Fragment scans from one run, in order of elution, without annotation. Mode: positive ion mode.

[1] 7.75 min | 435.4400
116.144 / 14
200.237 / 999
201.240 / 133
270.315 / 137
271.318 / 27

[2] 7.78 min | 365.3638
84.961 / 54
90.977 / 138
200.237 / 999
201.244 / 94
288.829 / 64
289.838 / 68
290.842 / 54
300.829 / 75
304.819 / 84
338.803 / 235

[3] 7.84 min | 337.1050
149.071 / 579
213.113 / 170
246.889 / 144
272.872 / 224
274.869 / 178
290.877 / 294
292.874 / 207
296.150 / 999
297.154 / 120
337.104 / 803

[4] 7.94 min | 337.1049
149.073 / 67
213.116 / 24
232.932 / 21
290.880 / 22
296.150 / 123
297.881 / 47
314.858 / 59
315.885 / 125
332.852 / 23
337.104 / 999

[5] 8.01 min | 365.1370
84.961 / 96
90.977 / 841
220.912 / 77
220.937 / 243
297.879 / 77
310.848 / 82
315.889 / 91
320.837 / 78
343.885 / 283
365.135 / 999

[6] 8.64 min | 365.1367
90.978 / 339
140.069 / 110
200.051 / 62
299.003 / 62
365.136 / 999

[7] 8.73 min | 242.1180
84.961 / 95
105.034 / 999
106.038 / 105
194.946 / 42
195.946 / 110
196.943 / 105
218.963 / 94
219.958 / 42
220.909 / 106
242.117 / 321

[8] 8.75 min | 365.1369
90.978 / 999
121.933 / 340
140.069 / 529
262.893 / 381
276.714 / 298
281.183 / 396

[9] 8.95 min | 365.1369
78.061 / 65
90.978 / 140
94.948 / 53
232.277 / 62
365.135 / 999

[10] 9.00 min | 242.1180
84.961 / 33
105.035 / 999
106.038 / 88
123.082 / 32
195.946 / 39
196.942 / 105
218.964 / 124
219.957 / 82
220.909 / 85
242.118 / 320

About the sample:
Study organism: Homo sapiens
Instrument: Q Exactive
Preparation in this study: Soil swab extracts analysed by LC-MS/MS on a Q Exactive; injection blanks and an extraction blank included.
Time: 12 days since placement
Treatment: corpse decomposition
Material: soil beneath corpse left hip
Health: post rupture
Setting: pine forest
Dataset: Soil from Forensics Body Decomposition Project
